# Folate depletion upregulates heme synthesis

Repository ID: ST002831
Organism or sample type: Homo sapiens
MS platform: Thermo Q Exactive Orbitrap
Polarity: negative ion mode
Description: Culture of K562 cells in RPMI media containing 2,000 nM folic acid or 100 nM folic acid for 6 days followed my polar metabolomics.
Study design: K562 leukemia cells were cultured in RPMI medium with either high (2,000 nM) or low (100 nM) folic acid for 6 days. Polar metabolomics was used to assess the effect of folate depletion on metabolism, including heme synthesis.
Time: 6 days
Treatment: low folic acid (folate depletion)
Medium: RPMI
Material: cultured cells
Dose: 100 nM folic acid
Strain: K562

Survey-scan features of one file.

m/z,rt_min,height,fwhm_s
432.078,10.27,3.3e5,20
142.998,10.27,2.8e5,20
330.047,10.27,2.3e5,33
141.019,10.27,1.6e5,15
239.020,10.27,1.2e5,14
233.030,10.27,9.5e4,14
185.045,10.27,7.4e4,17
349.089,10.29,3.1e5,10
248.041,10.29,2.3e5,13
153.030,10.31,4.3e5,13
409.052,10.31,1.7e5,13
382.550,10.31,1.5e5,14
363.098,10.31,1.4e5,14
195.030,10.31,1.4e5,44
342.047,10.31,1.2e5,14
372.057,10.31,1.2e5,17
224.017,10.31,9.0e4,13
111.009,10.31,8.4e4,22
95.980,10.34,1.5e5,151
335.062,10.34,1.3e5,13
296.041,10.34,1.1e5,13
171.041,10.34,8.7e4,20
346.008,10.36,8.0e4,12
416.084,10.36,7.6e4,16
245.030,10.38,6.4e5,12
347.040,10.38,3.8e5,12
138.020,10.38,1.1e5,44
229.083,10.38,9.6e4,11
257.030,10.38,7.9e4,29
316.981,10.40,7.6e4,15
177.040,10.42,4.0e5,13
145.014,10.42,2.2e5,13
239.004,10.42,1.6e5,16
159.030,10.42,1.1e5,13
256.046,10.42,1.1e5,20
149.028,10.42,1.0e5,13
334.991,10.42,7.3e4,13
258.025,10.43,2.7e5,16
228.051,10.45,6.4e5,12
241.035,10.45,4.0e5,16
172.958,10.45,2.4e5,17
184.007,10.45,1.9e5,15
120.012,10.45,1.5e5,11
299.052,10.45,1.5e5,14
230.030,10.45,1.4e5,15
260.998,10.45,1.3e5,10
124.004,10.45,1.0e5,22
154.947,10.45,1.0e5,17
155.994,10.45,1.0e5,20
269.041,10.45,9.3e4,12
260.041,10.47,4.2e5,13
332.025,10.47,8.2e4,11
150.020,10.49,6.3e5,15
144.030,10.49,6.3e5,15
124.988,10.49,6.3e5,39
223.025,10.49,3.9e5,22
123.009,10.49,1.4e5,17
172.025,10.49,1.4e5,30
259.046,10.49,1.1e5,11
390.104,10.49,1.0e5,12
303.013,10.49,9.4e4,9
118.051,10.49,9.0e4,13
315.047,10.49,8.4e4,12
190.036,10.49,7.9e4,11
161.994,10.49,7.7e4,11
232.046,10.51,1.7e5,9
283.057,10.51,1.1e5,13
100.040,10.52,2.5e5,15
329.062,10.52,8.2e4,13
261.072,10.52,8.0e4,12
308.062,10.54,2.2e5,17
313.031,10.54,7.5e4,11
279.053,10.56,5.0e5,4
141.030,10.56,3.2e5,28
386.073,10.56,1.8e5,13
253.035,10.56,1.7e5,23
312.036,10.56,1.3e5,11
265.056,10.56,1.3e5,11
334.078,10.56,1.3e5,11
378.068,10.56,1.1e5,12
111.020,10.56,1.0e5,20
205.035,10.56,8.8e4,13
350.054,10.60,1.8e5,21
354.010,10.60,1.2e5,16
436.050,10.60,9.8e4,8
103.051,10.63,2.5e5,11
507.077,10.63,2.4e5,20
100.985,10.63,2.1e5,278
370.089,10.63,7.9e4,19
167.035,10.63,7.6e4,50
304.007,10.67,5.6e5,13
316.937,10.67,1.9e5,19
175.036,10.67,1.9e5,11
384.042,10.67,1.8e5,14
396.971,10.67,1.6e5,17
502.951,10.67,1.3e5,16
466.060,10.67,1.1e5,10
113.035,10.67,8.7e4,13
413.069,10.67,8.3e4,9
480.982,10.69,2.5e5,14
490.064,10.69,1.0e5,14
163.025,10.71,5.1e5,24
198.986,10.71,2.0e5,15
325.989,10.71,1.9e5,12
437.034,10.71,1.5e5,20
296.963,10.71,1.5e5,12
224.978,10.71,1.2e5,12
367.052,10.71,1.0e5,14
152.927,10.71,9.8e4,24
250.972,10.71,9.5e4,8
406.024,10.71,9.4e4,10
314.905,10.74,2.1e5,14
277.038,10.74,2.1e5,8
355.015,10.74,2.0e5,16
322.030,10.74,1.2e5,21
255.986,10.74,1.0e5,7
427.032,10.74,9.9e4,10
274.025,10.74,9.7e4,7
72.993,10.74,9.0e4,20
118.951,10.74,8.4e4,17
84.009,10.74,7.2e4,54
275.021,10.76,4.0e5,8
371.017,10.76,1.4e5,16
412.882,10.76,8.2e4,12
378.049,10.76,7.9e4,10
311.052,10.78,4.3e5,13
453.011,10.78,2.3e5,12
347.042,10.78,2.2e5,10
247.026,10.78,2.1e5,9
477.033,10.78,1.9e5,10
274.981,10.78,1.8e5,13
327.027,10.78,1.4e5,13
386.054,10.78,1.2e5,9
504.043,10.78,1.1e5,12
282.967,10.78,1.1e5,13
340.031,10.78,1.1e5,21
133.018,10.78,1.0e5,11
611.147,10.78,9.8e4,14
239.020,10.78,9.8e4,18
334.062,10.78,9.8e4,14
298.926,10.78,9.5e4,14
559.025,10.78,7.3e4,10
414.049,10.78,7.2e4,9
299.041,10.80,4.7e5,17
429.047,10.80,2.5e5,10
221.060,10.81,5.7e5,11
193.035,10.81,3.2e5,17
273.025,10.81,3.2e5,23
320.031,10.81,3.1e5,22
216.928,10.81,2.8e5,15
299.052,10.81,2.1e5,14
522.054,10.81,1.8e5,14
347.002,10.81,1.5e5,9
334.041,10.81,1.3e5,14
370.042,10.81,1.3e5,12
425.073,10.81,1.3e5,6
275.041,10.81,1.1e5,13
335.062,10.81,1.1e5,11
336.887,10.81,1.0e5,8
170.993,10.81,1.0e5,15
198.918,10.81,8.2e4,15
204.015,10.81,8.1e4,22
508.113,10.81,7.7e4,11
313.020,10.83,3.1e5,13
236.041,10.83,2.1e5,13
358.041,10.83,1.4e5,13
424.090,10.83,1.2e5,6
494.095,10.83,7.3e4,6
176.936,10.85,7.8e5,15
291.035,10.85,6.5e5,12
201.038,10.85,6.4e5,15
306.046,10.85,5.8e5,13
173.009,10.85,5.3e5,15
282.026,10.85,5.3e5,10
125.024,10.85,4.8e5,15
285.019,10.85,4.8e5,6
299.015,10.85,4.6e5,10
318.047,10.85,4.4e5,15
507.043,10.85,4.2e5,11
321.063,10.85,4.1e5,9
141.019,10.85,3.9e5,13
291.016,10.85,3.0e5,13
174.947,10.85,2.9e5,13
278.051,10.85,2.7e5,9
192.051,10.85,2.7e5,11
245.030,10.85,2.6e5,10
356.999,10.85,2.5e5,8
350.072,10.85,2.5e5,12
293.068,10.85,2.4e5,9
346.042,10.85,2.3e5,14
283.029,10.85,2.1e5,10
254.913,10.85,2.1e5,9
219.015,10.85,2.0e5,26
305.051,10.85,1.9e5,8
272.041,10.85,1.9e5,10
496.057,10.85,1.9e5,9
432.095,10.85,1.9e5,6
366.109,10.85,1.7e5,5
288.036,10.85,1.6e5,10
300.036,10.85,1.5e5,9
